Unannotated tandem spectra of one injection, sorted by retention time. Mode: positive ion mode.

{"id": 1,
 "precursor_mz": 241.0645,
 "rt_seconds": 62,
 "mass_to_charge": [95.0894,114.0251,114.9513,120.9238,126.1404,136.9796,137.0006,139.1118,145.9892,156.9740,158.8970,162.0985,162.9717,163.9735,164.9178,164.9659,171.0400,178.9721,179.0295,179.9545,180.9824,195.0326,198.1014,198.9917,200.1185,217.9622,218.0092,221.0075],
 "intensity": [3,5,3,3,3,3,4,4,3,4,3,3,100,9,3,14,5,4,3,3,37,3,3,5,3,3,4,3]}

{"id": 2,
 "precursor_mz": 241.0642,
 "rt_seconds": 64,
 "mass_to_charge": [95.0450,123.0028,134.9770,137.0031,154.9390,159.9475,162.1241,162.9718,163.0172,163.9734,164.9679,170.0139,172.0672,180.9819,181.9866,182.9838,198.9934,204.9916,205.1340,209.1086,224.9030,239.1380],
 "intensity": [8,8,12,10,9,10,9,100,7,9,10,7,9,44,7,6,15,8,8,8,8,8]}

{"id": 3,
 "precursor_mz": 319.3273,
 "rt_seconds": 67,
 "mass_to_charge": [111.8684,134.9728,137.0055,146.0067,151.0699,156.8596,161.9570,162.9726,163.9787,164.9671,179.1044,180.9837,181.9491,239.9851,240.9855,241.9878,242.9823,243.9657,250.9900,257.9318,258.9974,268.9282,289.1073,303.9326,317.2151],
 "intensity": [7,4,7,7,4,5,5,100,6,10,5,45,5,5,44,6,14,6,5,5,6,5,5,4,5]}

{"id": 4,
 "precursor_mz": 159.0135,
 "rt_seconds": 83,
 "mass_to_charge": [90.9824,96.0192,97.9934,98.9914,99.9879,106.9214,106.9749,106.9987,107.9967,108.9930,116.0035,116.9746,117.0013,117.9684,119.0016,125.0087,128.9363,129.9573,133.9792,136.9990,137.1102,137.9969,138.0461,138.9946,146.0060,147.0030,147.9989,159.0100],
 "intensity": [8,6,100,19,24,5,6,80,14,6,85,6,8,6,7,14,7,7,8,35,8,16,6,8,71,16,6,6]}

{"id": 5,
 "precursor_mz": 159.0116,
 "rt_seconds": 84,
 "mass_to_charge": [87.8927,88.9499,90.9826,97.9652,97.9937,98.9909,106.9986,107.9963,109.9885,112.9549,115.9662,116.0044,116.9774,117.0025,117.9988,119.9632,124.0180,125.0060,127.0545,131.9751,133.9760,136.9992,137.9993,140.9960,146.0062,147.0027,155.0085,157.0342],
 "intensity": [6,5,5,5,62,11,100,14,6,5,7,85,7,12,7,5,5,6,4,6,6,54,11,5,46,16,5,5]}

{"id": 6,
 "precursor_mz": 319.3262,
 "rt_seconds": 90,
 "mass_to_charge": [134.9787,137.0033,143.9841,156.0061,162.9728,164.9704,180.9818,182.9759,198.9879,213.9595,223.9642,240.9859,241.2445,241.9901,242.9807,282.1495],
 "intensity": [5,6,7,5,100,10,30,4,7,8,6,39,8,5,5,5]}

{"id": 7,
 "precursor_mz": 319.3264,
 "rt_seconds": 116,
 "mass_to_charge": [134.9801,136.9989,143.0833,147.9487,152.9890,158.9680,162.9732,163.9740,164.9693,165.9833,180.0221,180.9816,181.0086,181.9834,200.9694,201.0963,214.1347,237.9770,240.8805,240.9861,241.9867,242.9808,252.9743,258.9975,305.1731,309.9821,311.1393,317.0994],
 "intensity": [5,5,6,5,5,6,100,10,21,5,4,39,5,8,5,5,5,6,5,90,10,10,6,9,5,5,5,5]}

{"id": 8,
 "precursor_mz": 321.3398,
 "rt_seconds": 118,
 "mass_to_charge": [124.0027,147.9487,148.9597,162.9716,164.9668,166.9640,180.9836,181.9859,182.9787,186.9245,240.9901,241.9837,242.9810,244.9898,247.9263,258.9907,296.9153,303.9333,319.2143],
 "intensity": [7,6,8,100,9,7,21,6,6,6,6,7,9,6,6,6,5,5,13]}

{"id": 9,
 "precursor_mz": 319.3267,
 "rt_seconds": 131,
 "mass_to_charge": [76.0566,100.0085,131.0828,162.9726,163.1012,163.9715,180.9812,188.1367,194.8886,203.9930,240.9840,241.9879,259.0036,266.9154,286.1040],
 "intensity": [6,7,6,100,6,5,8,8,5,5,34,10,10,6,6]}

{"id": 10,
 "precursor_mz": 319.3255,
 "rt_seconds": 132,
 "mass_to_charge": [92.0447,95.9336,112.9211,134.9798,137.0032,154.9466,162.9726,164.9655,179.9710,180.9830,181.9869,202.0168,209.9760,222.9677,222.9944,226.9569,238.9550,239.1198,240.9870,241.9904,242.9834,244.1025,256.9485,258.9957,275.1971,278.0366,279.1160,303.2497],
 "intensity": [4,3,4,3,5,3,100,4,3,26,3,3,4,3,4,3,3,3,62,7,8,3,4,6,3,3,4,4]}

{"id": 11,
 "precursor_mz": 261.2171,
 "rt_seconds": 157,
 "mass_to_charge": [105.0315,116.9664,124.0362,127.0371,152.1484,159.0784,162.9729,176.9859,178.9475,179.9659,180.9389,181.1199,181.9547,182.0567,184.0247,185.1057,185.9408,193.0514,202.9995,203.0364,204.9805,214.9882,219.1332,219.9352,238.0101,242.2034,244.9731,259.2756],
 "intensity": [48,45,55,45,43,49,57,45,68,63,54,50,49,63,100,63,46,57,51,44,50,56,57,49,48,55,54,52]}

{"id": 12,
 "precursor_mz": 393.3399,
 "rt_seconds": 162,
 "mass_to_charge": [135.0430,143.0338,149.0197,167.0392,198.1080,199.1120,225.1215,235.0086,237.9154,238.8955,256.0628,257.0668,274.9201,285.0684,287.0574,291.1173,301.9759,312.9699,313.7766,314.9456,317.1684,319.0753,335.0193,346.0385,351.0201,370.2105,389.6681,391.1416],
 "intensity": [38,42,65,46,45,52,51,41,38,52,39,42,48,39,39,51,45,51,51,74,51,45,48,44,63,47,46,100]}

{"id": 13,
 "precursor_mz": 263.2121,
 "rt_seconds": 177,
 "mass_to_charge": [106.9965,109.1000,119.0853,137.0412,143.0884,149.0596,151.0828,157.0224,157.1496,161.0951,163.1094,174.0495,178.0599,179.0908,183.0679,185.0931,185.1180,191.1414,194.0649,201.0887,204.9608,207.7764,224.1015,226.1107,247.0870,247.1329,261.1304,261.1773],
 "intensity": [19,17,18,22,19,18,18,32,21,19,31,18,28,19,18,24,19,18,24,21,17,19,18,19,18,18,100,28]}

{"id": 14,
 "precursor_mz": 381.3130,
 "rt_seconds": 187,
 "mass_to_charge": [105.0671,125.0621,149.0568,152.0001,161.0545,161.0971,166.0916,189.0835,193.0804,194.0525,213.1124,219.0972,221.1120,222.1177,223.1034,247.1273,249.1073,259.1217,261.1092,293.1363,301.1023,303.1577,347.1851,348.2036,349.1600,365.1841,379.1708,379.2613],
 "intensity": [18,11,18,12,14,11,17,16,15,14,12,10,13,14,12,13,100,26,13,53,13,12,37,11,13,13,37,16]}

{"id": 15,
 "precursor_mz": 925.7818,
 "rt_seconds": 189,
 "mass_to_charge": [161.0637,171.9309,189.0897,211.0348,221.1166,275.1201,327.1664,381.0461,386.2376,388.0151,391.1807,427.2097,449.1806,453.5518,459.1971,474.9882,481.2405,565.9859,589.2488,616.8187,686.8878,754.9464,789.9905,922.0109,922.1286,923.0137,923.4697,924.0237],
 "intensity": [9,11,10,9,8,10,9,8,10,10,8,8,8,10,8,8,9,9,12,8,9,9,12,100,18,41,11,10]}

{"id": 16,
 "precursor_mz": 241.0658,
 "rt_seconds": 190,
 "mass_to_charge": [103.0374,105.0692,106.0730,121.0658,125.9812,133.0970,146.0081,147.9501,154.0298,161.0434,161.0939,162.9725,163.0750,163.9821,164.9666,165.0938,168.8425,175.0023,180.9824,184.1343,191.0263,193.1250,200.0663,204.0801,208.1424,218.0998,221.0809,239.1525],
 "intensity": [13,6,6,6,5,5,7,5,6,10,5,100,5,5,5,5,6,5,60,6,6,5,7,7,5,6,8,10]}

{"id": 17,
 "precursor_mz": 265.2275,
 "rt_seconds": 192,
 "mass_to_charge": [84.9565,111.0820,119.0836,153.0246,162.0979,163.0036,163.1078,165.1267,173.0151,186.9529,187.0726,188.0782,188.0974,188.9443,193.0943,195.1180,197.9803,201.1370,204.1821,210.0584,215.0306,219.1292,221.0806,224.1028,245.1546,247.0822,247.1414,263.1247],
 "intensity": [53,66,67,65,90,57,53,56,56,100,66,60,71,53,53,60,53,65,57,54,67,58,61,52,58,54,53,100]}

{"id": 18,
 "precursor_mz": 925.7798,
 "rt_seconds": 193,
 "mass_to_charge": [94.0403,158.9641,176.0777,185.9448,209.0732,236.0633,257.1638,289.1394,291.9376,303.1196,319.1160,319.1907,345.1636,349.1640,350.1649,395.1174,467.1872,495.2563,679.9780,778.7264,789.9842,851.3957,855.3834,870.4055,922.0076,923.0118,923.1812,924.0016],
 "intensity": [7,5,6,7,9,6,7,12,5,11,6,7,7,6,5,6,6,6,8,7,8,6,6,6,100,35,6,10]}

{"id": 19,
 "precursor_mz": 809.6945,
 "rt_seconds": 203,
 "mass_to_charge": [105.0694,147.0779,157.0637,173.0994,178.0536,189.1019,229.0366,239.1160,244.0646,257.1488,269.1495,273.1470,299.1290,301.1353,322.1244,325.1421,327.1526,347.1863,359.2015,387.2516,431.2138,439.2431,473.2557,506.0461,539.2645,645.3257,660.1398,703.8475],
 "intensity": [55,56,64,55,57,64,60,55,56,80,52,56,53,85,55,69,53,55,52,64,74,100,53,53,58,56,64,56]}

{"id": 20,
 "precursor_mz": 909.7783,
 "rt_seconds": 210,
 "mass_to_charge": [107.0862,162.0583,165.0458,179.0377,189.0832,217.0117,219.0968,221.0729,261.1084,271.0468,271.1287,277.1381,278.1426,289.1372,290.1603,300.1284,305.1896,309.1384,341.0998,347.1851,367.0892,445.2181,475.2239,516.2005,565.1217,577.3442,719.0762,907.4682],
 "intensity": [29,30,30,36,54,30,36,30,75,32,40,39,33,31,35,28,31,31,30,30,30,28,42,29,28,39,30,100]}

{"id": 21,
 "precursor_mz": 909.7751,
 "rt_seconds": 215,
 "mass_to_charge": [189.0908,193.0627,201.0878,206.2104,257.1086,257.1363,264.1307,276.1624,311.1582,329.1313,330.1719,350.1194,386.2008,393.1771,397.1881,452.2112,458.2537,489.2474,505.2743,541.2789,551.4604,553.0831,599.2422,611.9346,825.5953,906.4364,906.5175,907.4716],
 "intensity": [52,59,54,60,55,50,55,53,51,86,59,57,55,88,59,52,70,51,55,65,64,52,59,52,60,51,76,100]}

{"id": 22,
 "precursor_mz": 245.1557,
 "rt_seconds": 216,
 "mass_to_charge": [85.0106,128.0056,128.0641,134.9779,135.0798,140.1450,151.0046,153.9902,162.9723,163.1477,164.9694,166.9670,168.9887,179.0376,179.9745,182.9814,185.0070,186.9930,187.0800,201.0883,203.0571,203.1039,204.1079,207.0977,211.1464,235.1008,243.0756,243.1332],
 "intensity": [15,17,16,15,20,17,16,16,43,15,32,16,37,17,17,16,17,21,16,15,18,100,36,15,16,16,16,26]}

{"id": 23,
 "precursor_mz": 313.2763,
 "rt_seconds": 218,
 "mass_to_charge": [105.0376,147.0115,148.9917,149.0573,151.0781,156.8854,160.0315,162.0592,162.9750,163.1528,165.1235,167.1445,170.9554,177.1322,188.9875,203.1377,216.1433,233.9515,234.0129,234.0982,234.9514,235.0948,235.1316,235.9651,238.1312,245.0405,273.2280,283.1445],
 "intensity": [83,81,80,88,98,75,76,92,92,76,76,78,81,76,100,100,76,78,81,80,80,98,98,88,83,81,81,78]}

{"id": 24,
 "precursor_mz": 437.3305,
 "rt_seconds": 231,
 "mass_to_charge": [85.8679,123.0788,128.0779,134.0898,135.0778,136.1252,165.0573,167.1011,197.9828,199.0257,216.2402,221.1515,235.1165,261.0782,279.1711,282.9051,284.1201,293.0883,297.1013,298.8909,299.1421,301.1796,319.1344,359.2248,367.1872,368.8554,414.9809,435.2407],
 "intensity": [65,66,63,72,75,68,82,68,96,71,63,75,65,69,72,68,72,66,66,66,100,66,72,78,79,65,66,74]}

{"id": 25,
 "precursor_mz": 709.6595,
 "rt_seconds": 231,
 "mass_to_charge": [149.1012,165.0496,176.1539,187.0804,199.0341,225.8188,255.2052,277.1102,290.1218,305.1292,309.1187,315.1336,330.1662,373.1904,374.2059,407.2064,415.1998,423.1809,426.1374,436.8594,438.1872,452.7773,490.7516,494.1916,503.0516,567.1334,601.7318,625.2404],
 "intensity": [83,83,81,81,69,88,67,66,64,78,64,69,69,67,78,72,72,78,93,93,74,67,67,71,64,100,83,71]}

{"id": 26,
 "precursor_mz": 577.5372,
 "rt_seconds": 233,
 "mass_to_charge": [124.9913,136.0857,145.0616,149.0965,158.9311,164.8912,165.0650,191.0478,193.0470,194.9733,210.0266,219.0982,228.0100,237.1255,245.0565,253.1623,254.1574,273.0773,278.0486,284.9695,298.0763,315.1903,363.1150,375.1035,390.1114,420.2565,432.1973,461.2640],
 "intensity": [84,93,74,79,79,79,83,72,100,97,74,79,84,76,81,84,88,83,78,74,79,74,74,93,81,76,78,95]}

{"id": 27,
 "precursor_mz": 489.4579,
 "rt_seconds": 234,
 "mass_to_charge": [105.0684,109.0647,110.0686,123.0788,124.0543,135.0340,135.0825,145.0640,145.1048,149.0552,159.0767,161.0100,176.1144,183.0041,216.9226,227.1156,230.1273,236.1736,251.1086,256.0867,269.1489,271.0785,273.1497,275.1661,288.9167,352.9269,415.1068,425.2222],
 "intensity": [72,55,52,61,57,67,57,68,55,53,59,53,59,57,75,61,63,57,57,51,59,51,55,59,100,57,65,60]}

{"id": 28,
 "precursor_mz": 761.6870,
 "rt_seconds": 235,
 "mass_to_charge": [176.0933,177.0875,194.1712,199.0062,218.0730,219.1380,243.1042,311.1583,345.1598,364.1357,375.2076,376.2259,385.1555,394.0989,437.1924,438.1931,439.2544,440.2016,446.1794,454.1589,455.1701,552.8425,558.7770,629.3574,675.0614,687.1458,694.3682,746.0583],
 "intensity": [8,7,9,7,7,12,10,7,8,8,8,11,7,7,100,28,8,9,7,8,10,8,8,9,8,8,7,7]}

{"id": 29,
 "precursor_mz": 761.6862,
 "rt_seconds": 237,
 "mass_to_charge": [163.0440,174.0975,189.0892,197.0350,201.1002,234.0166,289.1874,313.1730,322.9890,343.0754,346.1488,361.1650,408.8990,428.2189,437.1920,438.1966,439.1983,440.3146,443.1669,445.2677,449.2111,456.0992,456.2437,473.2389,500.2888,535.2803,609.7299,637.0638],
 "intensity": [6,7,7,5,6,6,7,6,6,7,7,6,8,7,100,32,13,6,6,6,6,6,6,6,6,6,6,6]}

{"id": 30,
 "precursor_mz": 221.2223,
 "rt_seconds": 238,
 "mass_to_charge": [76.9745,98.8643,121.0387,128.0712,130.1536,133.0968,134.9558,137.1288,139.9923,140.1030,145.1000,147.0770,148.9872,151.0723,155.0865,156.0842,157.0966,159.1194,161.1320,163.1084,168.0904,169.0696,170.1113,179.1416,181.1287,185.1439,188.1244,203.1409],
 "intensity": [21,21,21,23,21,21,36,25,21,20,28,48,22,100,20,38,24,23,64,36,22,21,26,25,29,27,23,27]}

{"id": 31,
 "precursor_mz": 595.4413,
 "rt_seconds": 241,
 "mass_to_charge": [137.1366,166.1272,193.0838,225.0146,229.1202,247.1297,287.0263,294.1378,321.1595,341.0685,353.1053,363.1180,364.1202,369.6996,372.8821,374.9330,440.2672,445.1554,450.8771,452.1879,461.2461,463.1696,485.5934,525.2164,559.3306,561.2368,587.8270,593.3270],
 "intensity": [23,27,36,26,24,35,28,24,26,35,34,84,42,26,26,25,26,30,30,24,32,100,25,34,28,31,25,97]}

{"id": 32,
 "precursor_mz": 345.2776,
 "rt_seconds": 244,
 "mass_to_charge": [105.0327,115.0516,130.0820,133.0973,135.0765,155.0527,176.9719,177.0550,179.1279,189.0680,190.0900,199.1053,201.1313,213.0895,227.1823,230.0918,230.1265,233.0957,248.1307,255.1711,269.1723,271.1019,287.1392,287.2048,299.1221,321.1038,343.1876,343.2255],
 "intensity": [51,49,66,48,50,72,49,50,52,50,53,57,61,59,51,64,57,60,61,52,50,61,60,53,100,53,74,60]}

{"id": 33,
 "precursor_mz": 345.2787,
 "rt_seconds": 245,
 "mass_to_charge": [93.0666,123.0841,125.0945,132.0523,135.0551,149.0535,150.0669,157.8325,165.1910,173.0966,180.1144,181.1548,191.1090,196.9601,198.8945,214.9232,229.1176,240.7678,267.1485,267.1908,269.0578,271.1304,300.1344,305.1643,307.1220,319.0990,331.1143,343.2218],
 "intensity": [29,36,30,32,33,32,33,29,29,34,36,34,38,35,31,40,30,31,31,38,34,100,31,33,31,37,30,45]}

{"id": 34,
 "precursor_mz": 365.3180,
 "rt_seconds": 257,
 "mass_to_charge": [138.0671,145.1082,147.0394,150.0466,166.0952,181.0826,182.0934,192.1082,207.0946,221.1123,233.1137,234.1211,235.1255,247.1292,248.1374,249.1100,263.1239,265.1031,276.1236,277.0966,287.1201,293.1421,305.1313,306.1360,327.1600,331.1867,347.1724,363.1765],
 "intensity": [17,14,15,14,21,18,14,29,25,29,79,33,14,44,14,27,15,23,15,14,25,16,66,20,15,100,18,32]}

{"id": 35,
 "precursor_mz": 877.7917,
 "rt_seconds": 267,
 "mass_to_charge": [123.0778,145.1009,151.1135,161.0533,167.0569,186.0672,239.1366,243.0965,259.1203,261.1071,275.1202,277.1461,311.1571,323.2127,331.1661,343.1914,389.2030,422.2126,427.2217,447.1853,455.2585,517.2448,691.7201,699.8925,722.9579,736.3739,874.5554,875.4711],
 "intensity": [43,42,43,42,41,51,41,47,47,52,44,44,42,56,48,43,50,44,44,49,48,43,46,55,42,48,49,100]}

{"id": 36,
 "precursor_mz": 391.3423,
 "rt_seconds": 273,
 "mass_to_charge": [68.9332,135.0388,149.0191,151.0108,169.0903,175.0729,181.0835,192.1120,193.0804,193.1099,194.0867,199.0688,205.0817,233.1125,234.1130,245.1129,246.1201,249.1098,269.1778,287.1609,288.1626,289.1865,311.1642,327.1550,328.1688,345.1655,346.1687,357.1981],
 "intensity": [5,7,9,5,4,4,8,6,28,5,4,10,23,83,21,23,7,8,5,26,7,4,5,12,6,100,12,20]}

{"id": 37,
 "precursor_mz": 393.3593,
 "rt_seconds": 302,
 "mass_to_charge": [108.0912,135.0454,149.0204,176.0249,178.1380,181.0809,192.1090,199.1044,205.0831,207.1296,219.1363,221.1206,233.1164,235.1287,236.1308,243.1365,245.1152,245.9569,265.1067,273.1412,274.1459,287.1220,289.1801,305.1336,309.1695,313.1796,324.0606,357.2011],
 "intensity": [7,8,13,8,8,13,12,8,12,8,8,9,8,100,17,8,8,7,7,21,11,10,28,8,7,8,7,22]}

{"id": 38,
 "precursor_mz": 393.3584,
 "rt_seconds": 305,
 "mass_to_charge": [109.0287,135.0438,143.0852,166.0466,167.0636,170.0551,195.1353,205.0821,222.0555,222.1217,223.1263,235.1294,236.1344,238.9217,245.1034,251.1022,287.1365,289.1741,290.1792,305.1299,315.1882,315.9673,339.0465,347.1811,357.2043,359.2204,391.1754,391.2118],
 "intensity": [7,12,9,8,7,7,7,12,7,9,13,100,32,7,7,7,8,21,7,8,9,7,8,11,13,13,9,10]}

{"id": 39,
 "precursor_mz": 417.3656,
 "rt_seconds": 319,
 "mass_to_charge": [123.0409,174.0958,174.1216,175.0701,178.0949,179.0665,179.0979,187.0695,199.0704,205.0853,207.0970,215.1006,218.1249,219.0981,220.1013,229.1182,235.1287,245.1145,246.1181,259.1284,260.1304,285.1459,289.1384,313.1766,353.1740,371.1822,372.1831,383.2164],
 "intensity": [7,8,6,8,11,41,7,7,10,7,10,10,9,58,13,8,8,55,11,45,14,9,10,17,7,100,22,17]}

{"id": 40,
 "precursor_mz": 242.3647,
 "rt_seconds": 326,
 "mass_to_charge": [73.9996,95.0828,107.0830,109.0980,117.0269,123.1185,124.9868,130.9994,140.1499,146.0432,162.9717,163.0993,163.9759,167.0415,168.9992,174.0601,180.1212,182.9738,183.0788,203.1060,205.1889,208.0836,208.1668,210.2102,213.0528,225.0439,227.0867,240.1644],
 "intensity": [23,20,22,19,23,24,22,22,28,21,100,20,27,21,23,21,26,22,20,24,20,25,22,25,24,19,28,24]}

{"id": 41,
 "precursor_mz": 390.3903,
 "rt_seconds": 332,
 "mass_to_charge": [105.0690,123.0815,143.0915,149.0228,165.0474,168.1035,214.9196,215.9331,221.0450,234.1045,234.1575,235.1443,290.2431,291.1682,291.2502,307.1482,315.0694,315.1842,329.1703,332.9045,347.1803,348.1837,355.2572,357.1991,359.2182,360.2166,375.2255,377.2325],
 "intensity": [10,10,10,9,10,10,10,11,11,10,21,11,100,11,13,13,11,10,16,10,21,13,10,14,14,14,15,11]}

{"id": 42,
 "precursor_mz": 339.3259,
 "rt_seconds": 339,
 "mass_to_charge": [121.0627,121.0984,125.0220,140.0430,168.0649,172.0351,193.1171,209.1130,224.1351,239.1271,253.1386,265.1392,266.1424,267.1452,291.1963,293.1716,295.1743,307.1865,321.2023,322.2054,337.2350],
 "intensity": [2,2,2,22,2,4,6,7,6,2,6,100,17,4,2,4,2,2,8,3,8]}

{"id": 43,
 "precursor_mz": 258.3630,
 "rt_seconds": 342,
 "mass_to_charge": [96.8688,134.9511,150.0970,165.0703,167.1373,177.1220,183.0661,186.1536,193.1272,196.9231,214.9662,253.1017],
 "intensity": [96,89,96,81,85,100,100,85,79,87,89,87]}

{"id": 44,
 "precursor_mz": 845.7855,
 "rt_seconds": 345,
 "mass_to_charge": [125.0538,177.0879,189.0915,215.1000,243.1375,245.1465,246.1471,257.1472,259.1315,284.0352,311.1611,325.2189,327.1927,329.1684,341.2098,345.2125,359.2114,413.2265,413.2697,425.2346,488.8942,511.2992,577.3345,649.2805,675.8623,758.6375,827.4968,828.5046],
 "intensity": [47,73,86,50,54,96,45,100,60,46,83,52,55,46,76,52,65,46,52,46,57,47,48,46,48,51,67,48]}

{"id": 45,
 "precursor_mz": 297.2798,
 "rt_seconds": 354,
 "mass_to_charge": [107.0857,125.0966,149.0970,151.1425,157.1032,164.1515,168.1347,185.0966,194.1909,199.1749,212.0590,215.1825,218.9704,220.1468,220.9388,222.1442,228.1094,229.1203,233.2197,236.9816,240.2336,251.1400,251.1989,251.2347,258.2837,277.1466,280.1660,293.0404],
 "intensity": [62,60,48,56,54,60,53,61,67,67,70,63,61,52,54,54,52,57,62,53,48,49,100,48,76,62,60,49]}

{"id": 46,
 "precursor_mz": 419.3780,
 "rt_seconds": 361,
 "mass_to_charge": [82.0745,118.0373,127.0405,135.0370,154.0580,177.0829,178.0936,179.0640,194.0910,201.0019,219.0968,220.1019,223.0844,244.1139,247.1265,273.1439,274.1479,282.9042,289.1873,290.1377,331.1486,332.1614,341.2015,350.8940,356.8889,383.2182,384.2206,389.8240],
 "intensity": [5,6,5,6,5,4,9,10,8,5,100,11,4,6,9,12,5,6,4,4,7,5,4,4,5,8,5,5]}

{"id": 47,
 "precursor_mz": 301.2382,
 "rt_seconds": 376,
 "mass_to_charge": [108.9950,119.0840,123.1162,125.0969,167.0918,183.1127,189.1638,191.1010,199.1446,207.1727,220.0175,221.0399,239.1160,240.9843,245.0767,250.9295,253.2177,258.2744,271.1086,299.1531,299.1956],
 "intensity": [29,24,31,22,28,21,100,24,29,47,33,24,34,25,21,28,42,46,24,24,23]}

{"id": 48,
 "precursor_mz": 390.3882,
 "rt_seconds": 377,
 "mass_to_charge": [54.9822,107.0861,120.9763,135.0512,136.0381,158.9246,169.1068,194.1230,210.9687,235.1541,239.0977,248.9415,250.8729,264.1619,264.1936,279.0756,281.0970,285.1449,290.2413,291.2463,292.2551,307.1634,309.2012,310.2048,346.2758,360.3942,372.2428,380.1734],
 "intensity": [8,9,9,8,8,8,8,9,9,7,9,8,8,11,8,8,8,7,100,25,10,8,53,79,7,9,8,7]}

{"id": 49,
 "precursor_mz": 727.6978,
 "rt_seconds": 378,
 "mass_to_charge": [111.0384,123.1130,161.0943,167.0327,208.8842,217.1581,235.1278,261.1259,291.1913,303.1451,305.0084,307.2087,309.1978,310.2091,321.0826,347.1574,381.2178,387.0756,393.1508,403.2253,406.8816,419.1765,438.8584,445.2637,624.9662,633.3414,638.6105,640.3264],
 "intensity": [39,37,39,41,38,46,67,44,39,41,42,35,90,47,37,37,53,46,100,46,35,39,39,38,36,39,45,41]}

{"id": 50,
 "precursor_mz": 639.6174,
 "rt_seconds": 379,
 "mass_to_charge": [176.0784,211.0929,233.1444,235.1296,237.0773,243.0925,249.0385,271.1413,285.0977,310.8991,313.2085,331.1750,333.2036,347.0862,350.1849,351.1239,354.2105,356.2132,357.1826,357.1910,357.2042,390.2688,479.2527,552.3227,556.0139,590.3102,591.1227,619.4366],
 "intensity": [76,73,65,82,71,61,61,94,68,65,74,100,66,69,60,69,63,63,69,66,82,71,61,74,61,63,63,60]}

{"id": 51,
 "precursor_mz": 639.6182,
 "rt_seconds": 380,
 "mass_to_charge": [93.0668,110.0300,119.0862,153.0892,179.0694,220.9325,230.0587,260.1700,288.9196,290.2446,298.9123,309.2173,314.9048,355.1847,357.2012,359.2505,363.2510,371.1601,443.9964,461.2725,478.1296,519.0427,549.2825,561.7720,577.0898,591.1131,597.1273,630.2603],
 "intensity": [33,36,32,35,42,32,40,38,71,38,37,36,38,58,100,35,34,33,36,45,39,51,33,59,42,48,34,34]}

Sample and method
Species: Cyanobacteria
MS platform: maXis
Preparation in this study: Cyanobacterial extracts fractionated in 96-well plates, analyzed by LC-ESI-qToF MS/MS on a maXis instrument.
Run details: method: LC-ESI-qToF MS/MS, maXis
Title: Cyanobacteria
